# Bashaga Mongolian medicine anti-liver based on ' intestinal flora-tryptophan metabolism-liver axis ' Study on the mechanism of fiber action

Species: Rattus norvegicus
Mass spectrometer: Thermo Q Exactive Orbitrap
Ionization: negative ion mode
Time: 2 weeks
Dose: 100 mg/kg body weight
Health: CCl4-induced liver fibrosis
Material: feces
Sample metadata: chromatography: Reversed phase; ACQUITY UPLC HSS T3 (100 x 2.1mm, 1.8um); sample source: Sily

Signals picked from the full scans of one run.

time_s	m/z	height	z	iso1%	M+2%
473	190.0137	3.7e4	-	-	-
473	509.3474	3.4e4	-	-	-
475	257.8189	1.8e5	-	-	-
475	469.2954	1.3e5	-	-	-
475	505.3167	1.2e5	-	-	-
475	315.2539	1.1e5	-	-	-
475	297.8269	4.9e4	-	-	-
475	207.9304	3.8e4	-	-	-
475	460.3146	3.7e4	-	-	-
475	163.9124	3.6e4	-	-	-
475	352.8531	3.2e4	-	-	-
477	434.0715	4.2e5	-	-	-
477	291.1964	4.0e5	-	-	-
477	436.0686	2.5e5	-	-	-
477	336.8584	1.6e5	-	-	-
477	409.1320	1.3e5	-	-	-
477	461.0906	1.1e5	-	-	-
477	439.2846	9.4e4	-	-	-
477	827.4390	7.8e4	-	-	-
477	308.8637	6.1e4	-	-	-
477	251.8456	5.3e4	-	-	-
479	499.2733	4.3e5	1	28	-
479	453.3008	3.9e5	1	26	-
479	507.3321	3.0e5	1	35	-
479	659.5093	2.0e5	1	46	-
479	361.2594	1.5e5	-	-	-
479	275.9057	4.7e4	-	-	-
479	477.3041	4.3e4	-	-	-
481	517.3142	4.8e5	-	-	-
481	623.3249	4.5e5	1	43	-
481	512.3225	4.3e5	1	30	-
481	549.2517	4.2e5	1	30	-
481	566.3458	4.1e5	1	30	-
481	535.3091	2.3e5	-	-	-
481	548.3415	2.2e5	-	-	-
481	534.3044	2.1e5	-	-	-
481	493.2996	1.1e5	-	-	-
481	427.2508	1.1e5	-	-	-
481	463.3788	9.9e4	1	39	-
481	495.2780	9.7e4	-	-	-
481	574.1912	9.6e4	-	-	-
481	303.1996	8.0e4	-	-	-
481	538.2147	7.9e4	-	-	-
481	541.3165	7.3e4	-	-	-
481	576.1873	6.8e4	-	-	-
481	242.8871	4.8e4	-	-	-
481	231.9430	4.4e4	-	-	-
484	429.2969	4.1e5	1	29	-
484	499.3093	2.7e5	-	-	-
484	549.3311	1.9e5	-	-	-
484	313.2381	1.1e5	-	-	-
484	488.2648	1.0e5	-	-	-
484	221.8418	9.8e4	-	-	-
484	425.2693	7.9e4	-	-	-
484	566.2446	6.8e4	-	-	-
484	246.8637	4.1e4	-	-	-
486	540.3533	2.3e5	-	-	-
486	561.3266	1.8e5	-	-	-
486	551.3001	1.2e5	-	-	-
486	536.3695	9.3e4	-	-	-
486	507.2779	7.1e4	-	-	-
486	407.2104	5.9e4	-	-	-
486	542.3692	5.5e4	-	-	-
486	490.3616	5.0e4	-	-	-
486	549.3790	4.9e4	-	-	-
486	629.2397	4.8e4	-	-	-
486	480.3771	4.0e4	-	-	-
486	277.1806	3.9e4	-	-	-
486	376.2043	3.6e4	-	-	-
486	477.2668	3.3e4	-	-	-
488	501.3216	5.8e5	1	33	-
488	601.2463	4.7e5	1	26	25
488	128.0089	4.6e5	-	-	-
488	616.1572	4.2e5	1	37	95
488	469.3317	2.6e5	-	-	-
488	489.3218	2.3e5	1	24	-
488	339.1995	2.1e5	-	-	-
488	162.0185	1.1e5	-	-	-
488	584.2439	1.1e5	-	-	-
488	725.3958	1.0e5	-	-	-
488	605.3143	1.0e5	-	-	-
488	343.2485	9.1e4	-	-	-
488	635.2263	8.0e4	-	-	-
488	565.2830	7.5e4	-	-	-
488	639.3938	6.6e4	-	-	-
488	603.4264	5.9e4	-	-	-
488	447.2753	5.6e4	-	-	-
488	567.2976	4.6e4	-	-	-
488	248.9214	3.3e4	-	-	-
490	289.1806	2.8e5	-	-	-
490	443.3159	1.2e5	-	-	-
490	234.8553	5.7e4	-	-	-
490	435.3113	5.6e4	-	-	-
492	353.2694	2.8e5	1	23	-
492	335.2590	2.7e5	-	-	-
492	447.3479	2.5e5	1	29	-
492	221.1540	2.4e5	-	-	-
492	493.3531	1.9e5	1	33	-
492	505.3535	1.7e5	-	-	-
492	683.3848	1.4e5	-	-	-
492	441.1927	1.1e5	1	25	-
492	584.2123	1.0e5	-	-	-
492	541.3562	7.5e4	-	-	-
492	438.2928	5.9e4	-	-	-
492	225.8967	4.7e4	-	-	-
492	515.3369	4.1e4	-	-	-
492	241.7930	3.2e4	-	-	-
495	461.3270	6.1e5	1	33	-
495	451.3430	3.5e5	1	36	-
495	525.3219	1.1e5	-	-	-
495	582.1963	8.3e4	-	-	-
495	297.7330	5.2e4	-	-	-
495	377.2704	4.8e4	-	-	-
495	319.2276	3.9e4	-	-	-
495	371.1524	3.8e4	-	-	-
497	243.1962	4.2e5	-	-	-
497	469.2955	2.6e5	-	-	-
497	489.3583	1.5e5	-	-	-
497	485.2903	1.2e5	-	-	-
497	458.1827	7.3e4	-	-	-
497	548.2861	6.0e4	-	-	-
497	332.1738	4.2e4	-	-	-
499	417.3007	3.5e5	1	31	-
499	445.3320	3.2e5	1	28	-
499	513.2889	2.1e5	1	25	-
499	503.3376	1.9e5	-	-	-
499	423.1114	1.8e5	-	-	-
499	218.8757	1.6e5	-	-	-
499	606.1932	1.6e5	-	-	-
499	568.2170	1.4e5	-	-	-
499	361.2383	1.4e5	-	-	-
499	385.2371	1.2e5	-	-	-
499	337.2383	1.2e5	-	-	-
499	583.3359	1.1e5	-	-	-
499	421.2949	1.1e5	-	-	-
499	293.2485	1.1e5	-	-	-
499	405.2646	1.0e5	-	-	-
499	623.4520	1.0e5	1	42	-
499	492.3411	9.0e4	-	-	-
499	479.1542	9.0e4	-	-	-
499	570.2143	8.7e4	-	-	-
499	182.9184	8.1e4	-	-	-
499	465.3215	7.8e4	-	-	-
499	532.9248	6.8e4	-	-	-
499	341.2151	6.6e4	-	-	-
499	551.3951	6.5e4	-	-	-
499	506.3577	6.3e4	-	-	-
499	595.2355	5.3e4	-	-	-
499	120.8975	4.9e4	-	-	-
499	155.8958	4.0e4	-	-	-
499	196.8105	3.3e4	-	-	-
499	492.3772	3.3e4	-	-	-
499	147.9387	3.2e4	-	-	-
499	290.8536	3.2e4	-	-	-
501	602.1786	5.0e5	1	35	100
501	373.2378	4.2e5	1	20	-
501	576.3326	3.7e5	-	-	-
501	207.9178	2.6e5	-	-	-
501	524.3350	2.6e5	-	-	-
501	102.9474	2.5e5	-	-	-
501	240.9016	2.3e5	-	-	-
501	437.3116	1.8e5	-	-	-
501	629.1974	1.7e5	-	-	-
501	493.3008	1.5e5	-	-	-
501	399.2536	1.4e5	-	-	-
501	213.8824	1.3e5	-	-	-
501	561.3272	1.1e5	-	-	-
501	155.8644	9.9e4	-	-	-
501	455.2414	9.1e4	-	-	-
501	655.4781	8.7e4	1	45	-
501	515.3047	8.6e4	-	-	-
501	510.2672	7.5e4	-	-	-
501	197.9055	6.5e4	-	-	-
501	220.8724	5.3e4	-	-	-
501	249.8916	5.1e4	-	-	-
501	494.1055	4.9e4	-	-	-
501	468.2961	4.6e4	-	-	-
501	379.2157	4.5e4	-	-	-
501	295.7361	4.0e4	-	-	-
501	525.3793	3.9e4	-	-	-
501	248.9601	3.1e4	-	-	-
503	247.1700	1.6e5	-	-	-
503	526.3517	1.4e5	-	-	-
503	419.2800	1.0e5	-	-	-
503	232.8581	9.8e4	-	-	-
503	244.8965	7.8e4	-	-	-
505	375.2538	5.2e5	1	25	-
505	471.3476	4.1e5	1	33	-
505	521.3476	1.5e5	1	41	-
505	207.8360	1.4e5	-	-	-
505	347.2588	1.4e5	-	-	-
505	205.8389	1.4e5	-	-	-
505	265.2170	8.7e4	-	-	-
505	665.4044	7.8e4	-	-	-
505	161.8488	5.3e4	-	-	-
505	469.2581	4.9e4	-	-	-
505	163.8458	4.9e4	-	-	-
505	433.1399	3.2e4	-	-	-
508	457.2960	1.4e5	-	-	-
508	335.2204	1.3e5	-	-	-
